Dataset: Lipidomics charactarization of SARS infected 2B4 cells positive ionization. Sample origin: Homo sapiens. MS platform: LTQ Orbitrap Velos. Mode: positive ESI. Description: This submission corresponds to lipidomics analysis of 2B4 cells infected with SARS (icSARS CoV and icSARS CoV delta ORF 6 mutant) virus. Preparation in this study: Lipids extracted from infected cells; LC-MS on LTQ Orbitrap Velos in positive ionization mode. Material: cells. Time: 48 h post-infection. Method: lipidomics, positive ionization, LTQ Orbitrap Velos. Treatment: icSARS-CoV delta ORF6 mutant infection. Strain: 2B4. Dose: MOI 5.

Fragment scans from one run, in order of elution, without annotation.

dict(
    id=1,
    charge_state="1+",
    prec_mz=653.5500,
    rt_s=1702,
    mass=np.array([341.293,369.289,367.308,597.349,635.528,267.233,342.269,213.144,295.230,171.073,185.117,313.240,199.110,159.083]),
    y=np.array([999,630,538,411,381,245,220,199,188,173,171,166,156,148])
)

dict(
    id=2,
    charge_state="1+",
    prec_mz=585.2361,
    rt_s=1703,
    mass=np.array([568.141,211.158,339.981,566.572,529.342]),
    y=np.array([999,235,149,28,21])
)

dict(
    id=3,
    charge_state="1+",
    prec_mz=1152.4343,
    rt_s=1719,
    mass=np.array([1134.687,1135.671,606.668,887.616,628.362,1116.526,268.283,1108.755,1117.807,702.410,1096.754,287.312,328.306,934.637]),
    y=np.array([999,698,674,344,330,310,284,279,267,225,216,215,195,195])
)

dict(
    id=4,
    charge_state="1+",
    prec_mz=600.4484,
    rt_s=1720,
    mass=np.array([313.246,314.266,544.370,583.456,582.496,270.195,269.179,543.374,581.841,343.314,203.149,344.330,263.221,367.269]),
    y=np.array([999,731,283,179,152,87,68,59,35,32,30,30,25,24])
)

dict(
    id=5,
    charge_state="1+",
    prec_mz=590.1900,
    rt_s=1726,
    mass=np.array([573.375,572.440,571.535,530.412,449.345,520.269,554.488,265.255,307.353,251.234,298.337,442.324,313.297,574.255]),
    y=np.array([999,170,74,63,47,36,36,35,34,28,27,26,25,23])
)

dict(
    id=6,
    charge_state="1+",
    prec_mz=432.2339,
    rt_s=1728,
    mass=np.array([415.231,397.318,414.316,320.885,413.345,322.863,376.242,363.225,345.332,386.355,331.296,291.107,351.269,311.304]),
    y=np.array([999,481,413,261,223,214,200,143,129,85,81,81,77,77])
)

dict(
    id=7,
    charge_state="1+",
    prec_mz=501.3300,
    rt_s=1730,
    mass=np.array([191.141,445.276,389.212,471.376,444.270,388.208,472.380,427.236,401.176,371.174,199.050,255.112,151.071,465.288]),
    y=np.array([999,912,428,372,324,274,195,166,142,123,95,95,91,88])
)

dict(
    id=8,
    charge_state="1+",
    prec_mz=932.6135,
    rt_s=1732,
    mass=np.array([914.595,915.530,672.521,897.617,901.624,782.582,876.347,791.665,286.997,903.645,896.533,635.896,902.425,684.417]),
    y=np.array([999,166,165,131,91,84,79,79,75,71,63,59,54,54])
)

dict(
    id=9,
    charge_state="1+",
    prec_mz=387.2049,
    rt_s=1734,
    mass=np.array([331.131,369.298,332.130,349.184,350.215,368.342,297.235,351.242]),
    y=np.array([999,68,67,57,32,26,25,22])
)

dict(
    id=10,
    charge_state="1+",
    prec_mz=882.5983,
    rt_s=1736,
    mass=np.array([622.608,864.586,795.576,627.619,621.614,623.528,572.442,184.097,822.689,283.042,866.158,598.603,865.482,846.755]),
    y=np.array([999,995,263,246,223,196,148,142,140,140,135,127,127,124])
)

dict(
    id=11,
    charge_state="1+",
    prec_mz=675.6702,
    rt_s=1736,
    mass=np.array([184.072,185.075,186.076,338.338]),
    y=np.array([999,252,105,28])
)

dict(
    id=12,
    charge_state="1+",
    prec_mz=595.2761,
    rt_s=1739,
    mass=np.array([578.246,321.970,239.175,577.570,279.119,539.308,576.403]),
    y=np.array([999,469,192,125,35,30,25])
)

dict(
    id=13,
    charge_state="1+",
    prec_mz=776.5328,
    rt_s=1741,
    mass=np.array([591.516,758.578,577.531,183.995,592.208,419.376]),
    y=np.array([999,931,129,118,39,22])
)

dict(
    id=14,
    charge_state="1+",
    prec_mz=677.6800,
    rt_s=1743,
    mass=np.array([339.325,340.284,338.316,183.998,321.288,660.434,621.434,322.277,323.278,617.453,659.443,566.196,622.291]),
    y=np.array([999,555,470,83,60,53,36,30,28,25,24,21,20])
)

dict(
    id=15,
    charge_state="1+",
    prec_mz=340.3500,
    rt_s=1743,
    mass=np.array([322.290,304.292,323.307,305.300,269.232,255.233,241.198,283.254,321.337,227.169,213.171]),
    y=np.array([999,531,167,84,37,34,32,31,29,25,25])
)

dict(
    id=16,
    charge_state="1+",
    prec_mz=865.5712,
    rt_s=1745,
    mass=np.array([680.633,847.608,679.936,654.623,605.593,848.625,829.404,778.721,681.842,510.453,581.606,805.991,764.573,802.639]),
    y=np.array([999,460,127,91,80,77,68,46,39,34,33,33,32,31])
)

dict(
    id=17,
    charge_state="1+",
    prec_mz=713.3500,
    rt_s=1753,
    mass=np.array([696.349,579.462,695.709,650.288,578.462,657.467,678.116,683.543,577.602,694.725,337.266,338.361]),
    y=np.array([999,320,270,170,147,68,56,46,34,29,23,21])
)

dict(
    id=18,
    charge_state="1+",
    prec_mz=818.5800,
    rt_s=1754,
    mass=np.array([800.615,633.595,784.622,184.031,632.596,801.578,631.588,676.410,782.504,634.206]),
    y=np.array([999,711,342,131,77,72,50,35,23,21])
)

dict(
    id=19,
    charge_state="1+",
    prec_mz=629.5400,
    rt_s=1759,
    mass=np.array([341.277,342.272,345.260,343.276,271.177,289.216,267.209,611.419,555.512,327.222,203.111,573.443]),
    y=np.array([999,317,197,131,84,51,42,29,25,25,21,20])
)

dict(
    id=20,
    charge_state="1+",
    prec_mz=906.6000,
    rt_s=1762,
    mass=np.array([888.595,646.478,889.635,871.759,829.633,283.097,647.339,765.021,886.801,870.706,606.103,623.559,721.665,719.650]),
    y=np.array([999,574,308,201,199,142,139,135,128,128,116,111,106,97])
)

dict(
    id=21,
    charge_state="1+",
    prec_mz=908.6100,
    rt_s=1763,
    mass=np.array([648.526,890.654,891.617,283.083,650.559,647.539,255.197,626.588,653.557,878.713,873.778,712.776,869.128,591.469]),
    y=np.array([999,289,202,173,134,123,62,60,59,57,56,47,46,44])
)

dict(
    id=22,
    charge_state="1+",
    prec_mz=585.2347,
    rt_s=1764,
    mass=np.array([568.156,211.161,340.002,529.370,568.782,566.641]),
    y=np.array([999,211,131,49,27,27])
)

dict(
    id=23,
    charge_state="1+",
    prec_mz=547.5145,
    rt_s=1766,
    mass=np.array([210.142,530.519,227.201,529.529,512.515,531.178,209.210]),
    y=np.array([999,848,355,42,39,35,20])
)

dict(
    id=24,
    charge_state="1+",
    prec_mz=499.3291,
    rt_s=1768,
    mass=np.array([443.267,499.329,387.205,331.143]),
    y=np.array([999,652,414,51])
)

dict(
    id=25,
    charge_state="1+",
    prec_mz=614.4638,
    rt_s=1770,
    mass=np.array([597.397,596.353,327.287,328.322,558.394,579.454,269.197,481.343,270.179,605.673,275.142,203.246,358.235,513.457]),
    y=np.array([999,686,450,244,206,183,132,127,91,75,73,71,71,68])
)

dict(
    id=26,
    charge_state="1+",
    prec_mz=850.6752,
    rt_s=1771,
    mass=np.array([513.366,832.610,651.551,665.676,457.293,577.559,184.004,833.636,551.514,749.557,763.479,816.677,814.700,584.521]),
    y=np.array([999,398,245,109,72,71,60,48,47,34,28,25,23,22])
)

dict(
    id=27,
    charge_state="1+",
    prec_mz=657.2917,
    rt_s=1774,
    mass=np.array([622.253,640.292,639.672,373.270,372.285,638.682,370.316,371.283,341.280,369.295,622.872,342.301,601.376,600.390]),
    y=np.array([999,681,157,83,50,47,46,46,45,43,37,32,30,26])
)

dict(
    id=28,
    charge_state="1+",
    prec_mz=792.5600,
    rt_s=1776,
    mass=np.array([607.562,606.590,774.559,605.591,758.573,183.989,608.341]),
    y=np.array([999,177,140,134,46,37,33])
)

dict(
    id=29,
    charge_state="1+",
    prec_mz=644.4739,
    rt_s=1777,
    mass=np.array([132.075,626.502,627.493,341.336,355.325,359.256,285.283,356.294,360.354,625.632,609.671,588.210,342.339,303.198]),
    y=np.array([999,391,330,199,183,167,124,104,100,81,78,75,73,66])
)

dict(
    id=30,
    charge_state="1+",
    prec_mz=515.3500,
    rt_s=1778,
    mass=np.array([459.289,458.286,403.231,402.224,403.192,347.139,401.221]),
    y=np.array([999,294,179,123,103,40,24])
)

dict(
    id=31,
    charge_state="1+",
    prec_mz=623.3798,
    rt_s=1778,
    mass=np.array([511.257,455.194,567.319,184.072,399.132,623.380,185.075]),
    y=np.array([999,577,289,167,103,40,21])
)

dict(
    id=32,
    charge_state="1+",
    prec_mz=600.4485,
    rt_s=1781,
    mass=np.array([313.249,314.280,582.486,583.482,544.413,269.245,270.215,203.167,316.291,565.385,591.345,555.334,311.293,513.431]),
    y=np.array([999,889,235,215,137,120,93,47,45,42,40,39,37,35])
)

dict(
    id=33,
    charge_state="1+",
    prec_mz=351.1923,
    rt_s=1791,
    mass=np.array([351.196,295.117,333.237,281.133,225.032,239.078,305.302,334.310,335.258,277.214,315.333,293.243,267.183,323.183]),
    y=np.array([999,799,357,302,87,59,43,41,32,29,29,22,18,18])
)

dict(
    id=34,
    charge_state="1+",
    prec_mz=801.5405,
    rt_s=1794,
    mass=np.array([219.114,184.014,784.521,783.623,782.623,728.364,580.444,616.418,620.424,581.410,621.453,203.095,765.571,560.179]),
    y=np.array([999,376,361,336,156,102,89,88,76,72,60,57,46,37])
)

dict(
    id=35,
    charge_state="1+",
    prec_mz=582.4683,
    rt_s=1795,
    mass=np.array([582.461,372.281,373.304,298.263,564.468,316.284,565.472,526.261,456.329,299.248,354.264,374.324,311.183,342.287]),
    y=np.array([999,308,211,193,192,159,34,26,17,16,11,10,9,8])
)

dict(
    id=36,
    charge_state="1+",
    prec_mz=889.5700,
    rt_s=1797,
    mass=np.array([283.016,184.072,285.020,284.020,607.548,505.228,407.251,265.004,629.544,526.277,624.975,368.323,743.234,750.539]),
    y=np.array([999,750,270,257,152,80,73,61,54,49,49,44,43,43])
)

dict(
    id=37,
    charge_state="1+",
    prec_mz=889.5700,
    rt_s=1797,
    mass=np.array([629.572,871.668,628.559,283.005,505.330,627.576,607.622,872.688,284.030,605.400,802.678,704.614,647.629,606.615]),
    y=np.array([999,291,207,205,198,123,98,79,53,51,51,51,49,43])
)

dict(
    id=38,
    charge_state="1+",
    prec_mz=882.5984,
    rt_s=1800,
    mass=np.array([622.582,864.598,865.600,283.001,623.479,621.664,795.581,600.548,627.685,847.468,836.614,544.385,823.598,846.526]),
    y=np.array([999,885,302,273,196,186,172,127,117,101,95,91,78,76])
)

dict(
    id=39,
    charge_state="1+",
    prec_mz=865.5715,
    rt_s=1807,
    mass=np.array([680.595,847.669,848.674,679.602,654.629,605.728,829.736,821.732,806.650,830.762,819.592,836.621,463.298,581.325]),
    y=np.array([999,405,127,87,76,62,58,57,55,54,45,44,35,34])
)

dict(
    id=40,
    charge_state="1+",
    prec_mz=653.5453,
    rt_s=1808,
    mass=np.array([597.328,598.325,541.271,341.287,369.264,635.523,367.308,542.266]),
    y=np.array([999,250,103,40,30,29,26,25])
)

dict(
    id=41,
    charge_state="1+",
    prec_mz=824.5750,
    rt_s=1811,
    mass=np.array([806.614,639.616,184.036,625.547,611.559,551.561,790.642,788.545,807.673,482.438,464.365,683.613,544.455,227.204]),
    y=np.array([999,757,250,231,129,91,77,73,57,57,39,36,36,32])
)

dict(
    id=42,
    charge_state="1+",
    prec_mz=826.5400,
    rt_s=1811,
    mass=np.array([184.072,341.302,627.530,102.054,222.012,203.178,95.085,185.076]),
    y=np.array([999,183,122,47,44,32,32,23])
)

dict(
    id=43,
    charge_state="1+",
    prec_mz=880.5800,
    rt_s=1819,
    mass=np.array([862.505,621.578,681.712,793.504,184.039,605.633,695.500,282.993,556.681,845.644,620.447,834.580,863.170,863.784]),
    y=np.array([999,470,301,290,242,223,167,161,133,133,129,129,128,101])
)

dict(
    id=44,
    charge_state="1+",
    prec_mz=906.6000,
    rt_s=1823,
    mass=np.array([888.670,646.569,889.702,870.726,645.459,282.997,877.624,706.592,898.300,593.563,650.499,777.120,183.949,583.604]),
    y=np.array([999,854,382,156,152,141,115,111,102,93,85,84,84,73])
)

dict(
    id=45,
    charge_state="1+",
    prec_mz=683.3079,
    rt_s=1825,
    mass=np.array([666.363,665.648,624.416,549.418,627.372,364.212,365.303,309.330,503.516,264.255,664.839,397.372,548.471,399.342]),
    y=np.array([999,669,489,367,249,144,137,122,96,94,75,73,73,70])
)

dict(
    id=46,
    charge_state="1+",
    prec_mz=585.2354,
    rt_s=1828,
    mass=np.array([568.224,567.560,211.147,339.975,566.508,529.321,298.269,297.237]),
    y=np.array([999,246,229,144,72,71,38,22])
)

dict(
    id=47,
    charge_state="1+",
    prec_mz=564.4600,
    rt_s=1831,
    mass=np.array([564.457,270.277,265.141,508.395,221.115,104.106,546.447,254.282,248.175,321.202]),
    y=np.array([999,815,120,117,62,35,33,19,18,17])
)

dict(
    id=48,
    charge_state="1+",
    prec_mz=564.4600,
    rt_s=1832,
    mass=np.array([270.216,508.403,546.463,528.342,265.089,316.279,547.529,423.413,271.240,321.152,458.239,221.092,332.308,509.501]),
    y=np.array([999,423,335,245,114,64,42,38,35,33,32,29,27,23])
)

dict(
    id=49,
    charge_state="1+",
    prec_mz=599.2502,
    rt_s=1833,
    mass=np.array([582.136,313.222,225.159,339.939,580.629,269.257,543.308]),
    y=np.array([999,378,311,160,33,31,26])
)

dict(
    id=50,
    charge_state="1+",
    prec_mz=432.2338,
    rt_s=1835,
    mass=np.array([312.295,98.983,311.292,313.299,385.308,386.312,299.309,305.171,109.100,95.085,249.065,414.081,184.072,97.101]),
    y=np.array([999,532,353,218,189,86,75,71,69,68,64,63,53,48])
)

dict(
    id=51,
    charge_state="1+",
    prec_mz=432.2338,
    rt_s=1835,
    mass=np.array([415.223,312.273,414.272,320.832,322.863,311.294,413.376,313.337,306.239,397.416,375.246,305.144,344.093,376.301]),
    y=np.array([999,558,377,280,194,170,125,111,93,92,89,84,84,76])
)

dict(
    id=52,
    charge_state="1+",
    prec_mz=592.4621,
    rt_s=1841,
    mass=np.array([298.278,574.457,321.161,575.397,265.263,536.343,184.010,533.482,515.438,299.268,253.310]),
    y=np.array([999,514,200,85,72,62,50,40,29,27,22])
)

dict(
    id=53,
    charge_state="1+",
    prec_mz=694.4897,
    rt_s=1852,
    mass=np.array([607.469,676.460,337.338,184.034,638.388,319.295,677.579,514.535,582.294,532.507,658.502,659.657,685.664,309.303]),
    y=np.array([999,507,449,409,354,152,107,104,60,53,50,46,45,45])
)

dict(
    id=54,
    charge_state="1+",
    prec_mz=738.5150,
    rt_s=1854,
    mass=np.array([184.072,132.137,185.075,124.999,186.076,155.009,266.283,218.101]),
    y=np.array([999,193,128,49,48,26,26,23])
)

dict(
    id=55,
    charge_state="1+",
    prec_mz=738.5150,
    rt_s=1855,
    mass=np.array([184.003,720.534,375.210,597.501,738.525,364.210,721.522,185.074,265.245,603.660,640.583,263.248,378.234,703.603]),
    y=np.array([999,793,599,458,452,237,223,176,167,165,102,91,91,84])
)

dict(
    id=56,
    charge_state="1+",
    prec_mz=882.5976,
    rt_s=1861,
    mass=np.array([622.548,864.650,283.027,623.495,795.621,621.487,184.082,601.645,697.618,600.582,284.113,683.727,865.564,836.650]),
    y=np.array([999,615,193,158,155,111,94,92,89,76,73,73,70,63])
)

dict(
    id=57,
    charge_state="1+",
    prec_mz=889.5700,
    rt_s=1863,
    mass=np.array([283.017,184.072,284.020,285.022,607.552,500.217,497.427,724.292,198.933,178.971,533.646,443.464,128.149,218.863]),
    y=np.array([999,564,306,191,178,77,74,70,65,61,58,57,56,54])
)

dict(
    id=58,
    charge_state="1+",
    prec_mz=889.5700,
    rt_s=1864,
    mass=np.array([629.546,871.577,282.958,872.543,628.602,505.225,532.487,627.496,607.625,284.077,854.725,514.547,285.083,605.305]),
    y=np.array([999,363,228,198,171,167,114,102,74,58,54,39,38,38])
)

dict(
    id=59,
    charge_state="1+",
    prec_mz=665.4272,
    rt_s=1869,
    mass=np.array([387.205,647.417,184.072,591.356,535.293,479.231,443.267,331.143,497.238,423.168,439.200,185.075,441.174,553.304]),
    y=np.array([999,690,502,458,432,422,380,319,224,169,96,92,59,54])
)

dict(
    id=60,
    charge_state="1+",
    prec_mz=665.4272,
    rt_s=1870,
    mass=np.array([647.459,609.416,591.398,648.212,443.290,553.346,499.362]),
    y=np.array([999,510,107,59,43,39,36])
)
